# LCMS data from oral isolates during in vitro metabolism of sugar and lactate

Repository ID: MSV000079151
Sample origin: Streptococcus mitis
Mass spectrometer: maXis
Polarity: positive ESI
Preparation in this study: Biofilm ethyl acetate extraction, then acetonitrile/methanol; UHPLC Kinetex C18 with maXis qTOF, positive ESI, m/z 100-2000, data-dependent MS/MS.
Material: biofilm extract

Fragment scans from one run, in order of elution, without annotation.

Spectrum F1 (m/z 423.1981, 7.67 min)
167.0514 15
171.0258 14
197.9932 20
221.9013 16
266.1754 14
267.0853 15
273.0312 16
290.0334 15
297.3596 20
331.2082 17
347.2737 14
355.4361 20
384.1694 21
423.1987 100

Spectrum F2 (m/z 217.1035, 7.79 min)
98.9598 17
111.1107 12
116.0019 15
119.0418 16
123.1150 16
133.9292 11
134.0467 17
159.1171 12
168.1078 13
175.0603 15
200.9870 12
205.0877 11
207.9764 13
217.1050 100

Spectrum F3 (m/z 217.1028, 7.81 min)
134.9816 10
137.0706 12
147.0776 10
154.9993 8
165.0843 11
167.0875 8
175.0735 10
177.1044 12
185.0972 10
193.0178 9
195.1138 11
196.0240 13
205.1048 11
217.1044 100

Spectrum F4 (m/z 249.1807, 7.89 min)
121.1004 14
133.1012 14
141.0225 13
149.0609 9
169.1000 6
173.1275 13
205.1674 14
228.1137 13
229.8092 7
234.1438 16
242.1009 13
247.1373 6
247.1686 11
249.1807 100

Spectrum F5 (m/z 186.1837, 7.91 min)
100.9335 9
101.9639 10
102.0912 15
103.9388 12
105.9347 9
118.9658 13
127.9806 10
134.9769 10
139.9869 11
145.9237 11
149.0585 11
150.0638 14
173.0804 11
186.1842 100

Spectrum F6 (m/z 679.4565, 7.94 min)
161.0082 10
226.9491 11
240.9166 10
251.1334 10
365.1449 11
392.9614 14
401.9842 13
409.0579 11
430.8599 15
503.8081 11
579.9825 12
591.9702 14
677.3517 13
679.4630 100

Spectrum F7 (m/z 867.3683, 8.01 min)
437.1940 6
453.1673 100
454.1689 27
455.1646 13

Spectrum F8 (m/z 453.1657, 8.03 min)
173.0751 7
201.0094 8
213.1921 8
252.9087 7
279.1556 8
283.1133 7
321.2047 9
392.2393 7
392.8189 7
396.0680 8
409.4842 8
437.9068 7
448.4523 7
453.1674 100

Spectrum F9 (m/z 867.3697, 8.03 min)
453.1660 100
453.2247 6
454.1696 29
455.1667 15
476.4742 4

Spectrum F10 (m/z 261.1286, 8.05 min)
97.9920 12
128.9877 13
153.0159 10
167.0617 11
175.0497 10
190.0046 11
197.9652 11
203.0661 12
213.1283 10
221.1252 11
248.1333 10
250.9408 10
259.1652 18
261.1292 100

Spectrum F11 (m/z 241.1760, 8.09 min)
120.9953 10
135.1203 10
142.0454 11
144.0043 9
146.9786 10
159.1121 11
160.9904 9
184.9633 9
189.0985 14
199.1487 9
205.1560 11
223.1721 9
231.0721 10
241.1762 100

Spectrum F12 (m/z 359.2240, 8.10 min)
95.0862 7
185.0309 8
189.1250 7
211.0617 8
217.0805 8
247.1218 7
309.1393 10
313.9519 7
316.0536 8
331.2010 8
337.2175 10
349.1270 9
357.2014 9
359.2285 100

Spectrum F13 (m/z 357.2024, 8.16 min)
95.0920 9
167.0595 13
183.0357 8
183.1003 11
185.0705 13
227.0239 8
251.0574 9
260.9283 9
310.9439 9
313.0532 9
314.1238 11
334.0393 8
338.2831 8
357.2013 100

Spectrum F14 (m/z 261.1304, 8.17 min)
120.0863 12
163.0728 19
176.9480 11
200.9220 9
203.1405 11
204.1481 9
213.0817 11
220.1172 13
220.9329 9
222.1819 16
238.9464 9
253.0765 9
259.1471 9
261.1305 100

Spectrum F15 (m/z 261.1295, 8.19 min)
116.9339 10
124.9368 11
149.1314 12
164.9436 12
171.0466 12
176.1362 12
200.9643 11
207.0961 13
216.1373 12
226.1161 11
237.1286 11
237.9783 9
259.1631 16
261.1299 100

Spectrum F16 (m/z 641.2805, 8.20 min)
147.1185 40
263.0803 82
280.1607 57
321.1369 44
341.2142 52
370.2201 65
413.3677 49
443.8911 47
453.1671 43
457.8065 46
489.0284 48
550.8327 55
577.8558 43
641.2816 100

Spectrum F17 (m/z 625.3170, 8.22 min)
267.9422 8
269.9318 7
289.9366 5
331.9531 8
393.9669 8
415.9738 8
455.9835 7
477.9902 8
540.0012 16
558.0178 6
559.0220 5
622.0285 100
623.0302 44
625.3167 9

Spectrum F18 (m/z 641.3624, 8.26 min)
177.1123 18
192.1174 20
236.9633 20
242.1165 21
282.1064 19
330.2274 18
412.9958 19
486.2424 21
519.2060 22
519.5008 21
522.3171 18
607.4721 20
639.3447 18
641.3596 100

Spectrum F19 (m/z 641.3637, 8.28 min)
151.1091 14
217.0307 27
348.0049 13
360.8069 14
412.8745 13
435.8397 13
465.3297 39
466.3232 12
477.2830 12
489.2400 15
505.0416 15
519.0881 13
535.9964 13
641.3671 100

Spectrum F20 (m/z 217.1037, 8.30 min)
123.0112 9
128.9823 9
132.9957 9
140.0647 10
143.1601 9
147.0945 9
165.0946 14
173.1197 10
174.9919 9
175.1304 10
194.0422 10
195.1333 9
211.0271 9
217.1041 100

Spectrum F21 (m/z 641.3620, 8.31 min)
105.9901 34
200.1302 39
268.1111 36
305.1596 43
327.1893 44
334.0941 35
343.9145 36
348.2686 38
355.4326 51
442.8522 41
515.7472 39
522.0489 44
639.3774 36
641.3653 100

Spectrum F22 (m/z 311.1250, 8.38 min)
142.9385 42
149.0562 11
161.0989 11
167.0667 9
215.0589 9
223.1005 10
240.1425 9
269.0077 8
275.2059 9
291.1155 8
295.2217 8
309.1251 9
309.1957 13
311.1258 100

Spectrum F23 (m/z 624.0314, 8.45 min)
331.9540 5
393.9697 7
475.9908 6
477.9874 6
540.0048 16
558.0116 6
622.0304 100
624.0324 4

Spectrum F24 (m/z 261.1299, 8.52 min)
159.1147 7
178.1283 7
183.0789 7
194.0201 10
203.1341 8
208.9708 8
217.8437 11
219.1057 9
237.9048 9
240.1140 9
240.9938 9
243.2079 8
259.1652 21
261.1298 100

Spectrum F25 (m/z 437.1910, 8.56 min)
281.7923 9
325.2339 10
329.9853 8
337.1139 10
349.8638 8
355.1273 11
370.1515 8
373.1595 12
391.1423 16
396.0327 9
414.1634 10
419.1950 8
435.2855 8
437.1906 100

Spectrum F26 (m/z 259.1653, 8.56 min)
104.9069 42
109.1004 37
133.0669 37
159.1322 37
186.1372 35
196.1159 45
197.1317 37
199.1600 32
218.1568 34
223.1989 33
248.9901 31
251.0576 31
257.1360 38
259.1676 100

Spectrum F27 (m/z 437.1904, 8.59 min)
104.0606 6
190.9771 5
193.0178 5
239.9753 7
298.9716 7
373.1322 7
378.1368 6
386.9209 5
391.1487 20
393.0403 5
396.1511 6
414.1512 6
435.2542 5
437.1937 100

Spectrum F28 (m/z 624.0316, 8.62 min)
393.9702 4
475.9940 5
477.9924 6
540.0056 15
558.0141 8
622.0294 100
624.0338 5

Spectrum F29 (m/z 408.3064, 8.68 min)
171.0519 17
193.9950 13
266.1690 17
279.1458 19
321.2156 13
338.0783 13
338.8948 13
340.8909 14
347.9901 13
360.7351 14
371.0939 13
405.1705 12
406.2877 30
408.3068 100

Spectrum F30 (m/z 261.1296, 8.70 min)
101.0615 9
111.0430 9
112.0575 8
126.9448 9
136.0449 9
140.9138 8
202.9357 9
205.0734 9
207.0529 10
221.0424 10
225.1447 10
250.1124 11
259.1086 8
261.1298 100

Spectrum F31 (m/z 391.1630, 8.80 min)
174.0846 16
208.1629 15
211.1455 16
247.9546 16
302.9731 17
326.8832 23
331.1926 15
339.0007 23
340.9974 19
346.7695 21
371.7560 20
375.1881 23
389.2416 16
391.1646 100

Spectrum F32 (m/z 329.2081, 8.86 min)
102.9550 5
163.1491 5
165.8857 5
184.1711 5
233.0924 12
256.1062 5
262.9255 6
284.9448 5
287.1934 5
289.1529 100
290.1549 13
291.1464 5
307.1657 12
329.2078 11

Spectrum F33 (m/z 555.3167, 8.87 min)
233.0919 12
278.0132 9
287.2022 13
289.1533 100
290.1572 26
291.1573 9
307.1618 30
337.2995 9
427.4502 12
451.0612 9
458.7827 9
502.6919 11
534.3483 9
552.3804 9

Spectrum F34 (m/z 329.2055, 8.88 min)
163.9076 4
177.0170 4
192.9902 4
233.0882 14
233.1462 5
288.2096 5
289.1533 100
290.1580 17
292.2410 6
307.1637 18
308.1709 5
311.2812 4
325.1585 4
329.2064 4

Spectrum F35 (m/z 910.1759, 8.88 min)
233.0873 12
275.0742 12
280.2143 12
289.1524 100
290.1593 29
307.1620 14
444.9992 11
473.9497 14
568.0002 12
602.7382 11
641.8408 12
847.6024 10
866.9836 11
907.5002 10

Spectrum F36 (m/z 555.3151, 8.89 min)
137.1242 11
181.0835 13
279.0428 11
284.1727 14
288.9940 11
289.1540 100
290.1517 21
307.1652 20
404.2377 12
409.1544 11
412.1267 11
422.2199 12
423.0382 13
471.2196 15

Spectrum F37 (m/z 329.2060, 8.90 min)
136.9262 8
158.9390 9
237.0583 8
240.9536 9
252.9216 7
255.0244 7
267.9547 9
269.1875 8
285.2809 7
289.1525 100
290.1559 14
307.1628 12
319.1075 10
327.2307 8

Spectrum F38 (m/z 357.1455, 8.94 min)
110.1026 6
133.0164 6
210.9664 6
227.9335 7
263.1160 7
293.1807 6
313.1817 6
314.1825 10
332.1960 10
340.3730 7
341.1409 7
345.6551 7
355.1887 8
357.1475 100

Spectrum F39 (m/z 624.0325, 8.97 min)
393.9697 4
455.9892 7
475.9900 7
477.9864 6
540.0062 14
558.0177 7
622.0295 100
624.0284 4

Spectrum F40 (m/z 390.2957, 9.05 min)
177.1096 10
185.0499 10
205.1218 10
223.9845 10
290.1522 9
330.1081 10
335.0332 10
350.9955 10
352.3100 9
368.1324 10
378.0193 9
388.2367 16
388.2813 10
390.2985 100

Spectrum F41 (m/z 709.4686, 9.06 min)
185.0689 15
274.9124 14
278.7270 14
283.2105 15
355.9992 13
386.2046 15
446.1795 17
473.9192 14
527.1724 14
604.1557 16
641.3212 14
661.4641 20
689.3348 14
709.4649 100

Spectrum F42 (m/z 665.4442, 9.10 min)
196.1687 16
206.9558 15
293.1771 14
317.1832 15
333.1996 16
357.1566 17
358.1422 14
383.2260 13
403.2217 14
429.1839 14
440.1880 14
465.2032 13
495.2140 13
665.4444 100

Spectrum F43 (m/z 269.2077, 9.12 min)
113.0943 11
114.9176 13
134.9028 7
135.1156 10
136.9284 10
137.1381 7
156.9454 11
168.9319 14
203.8894 7
209.0627 11
222.1563 12
247.2375 9
253.2216 11
269.2066 100

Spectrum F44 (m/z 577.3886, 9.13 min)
139.0888 14
173.0808 13
267.1927 12
269.2657 12
311.2599 11
472.9144 11
478.0527 10
485.9087 10
503.3789 14
518.9564 10
532.4817 14
537.1349 10
543.4031 12
577.3926 100

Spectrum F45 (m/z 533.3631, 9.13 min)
212.0053 16
217.1567 16
239.1526 15
266.8285 15
295.9987 18
341.9572 16
372.9440 17
407.6941 15
408.8362 17
437.0244 16
441.2033 14
473.5508 16
487.7091 16
533.3644 100

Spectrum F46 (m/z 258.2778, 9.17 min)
93.0689 19
101.9538 15
131.0199 16
148.0760 27
156.0764 16
167.0539 17
195.0358 18
210.0480 14
222.2245 12
234.0707 14
235.1224 19
241.1790 17
247.1185 12
258.2778 100

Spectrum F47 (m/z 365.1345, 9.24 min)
172.9415 5
193.1642 6
206.9357 6
214.9363 7
220.0846 5
246.0965 6
270.9239 6
270.9469 7
293.2860 6
321.9719 6
333.2780 9
350.3093 6
351.2907 13
365.1349 100

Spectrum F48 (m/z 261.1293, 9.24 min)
156.0764 5
167.0513 6
180.9467 5
184.1169 6
203.1431 7
207.0302 7
217.1859 7
222.1770 8
233.1095 8
247.1372 8
248.9552 7
258.2763 6
259.2838 14
261.1295 100

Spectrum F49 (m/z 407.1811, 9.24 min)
206.1491 12
237.1439 18
264.2597 11
274.9220 15
303.2016 12
322.9190 12
330.9074 11
337.2040 11
346.9658 18
358.4327 15
404.2877 14
405.2526 12
405.3705 13
407.1811 100

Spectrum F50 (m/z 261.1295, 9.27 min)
131.0495 8
152.1038 7
156.9079 8
171.1117 7
174.9469 10
203.1387 14
205.1245 8
215.1406 9
233.1915 9
236.9937 8
250.9848 8
259.0573 7
259.2805 11
261.1304 100

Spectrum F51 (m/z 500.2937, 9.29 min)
107.0870 9
200.2033 10
226.9520 9
229.1188 8
239.1404 10
262.0548 9
280.9475 10
309.1638 9
401.1782 10
433.3087 9
463.2050 9
497.2801 9
497.7866 9
500.2930 100

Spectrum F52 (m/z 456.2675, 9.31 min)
146.0631 7
171.1092 7
172.9940 6
199.1047 6
225.0432 6
249.1125 7
270.9438 6
277.0979 6
325.1620 7
353.9669 6
361.4310 7
393.2216 6
424.4023 6
456.2671 100

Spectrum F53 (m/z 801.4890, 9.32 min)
214.9277 5
273.1037 5
371.1591 7
418.9057 6
434.3327 5
449.2706 5
488.8175 5
679.7932 5
687.0668 6
695.4390 5
703.0015 5
766.1189 5
797.5480 6
801.4940 100

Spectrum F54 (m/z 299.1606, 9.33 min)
103.0730 9
128.9913 8
135.1129 10
165.9677 9
212.1590 10
220.9389 9
226.1013 8
234.0678 8
257.2413 11
257.9088 9
262.1676 8
275.2547 9
280.2875 9
299.1615 100

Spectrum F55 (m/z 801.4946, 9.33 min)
177.1149 3
210.1692 3
359.1945 4
443.0740 3
479.2446 2
487.2083 2
539.1572 3
622.0245 2
666.0654 2
700.7869 2
757.2153 2
796.5197 2
799.5220 3
801.4955 100

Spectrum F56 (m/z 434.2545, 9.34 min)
135.0069 7
155.0686 8
243.1178 10
337.8441 7
365.1409 7
390.2358 8
390.7234 11
399.1757 7
407.1559 7
423.2018 8
431.2522 12
431.7457 9
432.2473 9
434.2567 100

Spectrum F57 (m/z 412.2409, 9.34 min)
155.0686 8
180.1794 7
213.1109 7
225.1357 7
271.1502 7
328.1836 9
330.3902 6
331.1793 7
342.2408 6
350.0312 9
364.8291 7
382.8795 7
409.7438 8
412.2411 100

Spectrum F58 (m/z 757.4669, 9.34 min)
158.9665 3
171.0623 2
200.0992 2
238.1596 2
288.1419 2
317.2082 2
331.0851 2
375.2114 2
448.1618 2
503.8569 2
520.4402 2
689.4111 2
710.9816 3
757.4692 100

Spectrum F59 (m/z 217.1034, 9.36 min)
146.9906 6
150.0588 5
162.1566 4
171.0206 6
173.1013 8
188.9170 7
195.0998 6
199.0813 7
199.1599 6
200.0259 7
206.9301 9
209.0857 6
214.9160 5
217.1035 100

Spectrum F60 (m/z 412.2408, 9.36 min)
142.0549 18
170.0876 18
282.9560 17
291.1259 20
303.1048 23
350.2942 17
352.1904 19
363.2531 19
371.1546 43
372.1576 19
374.1788 18
409.7381 19
410.2257 38
412.2401 100
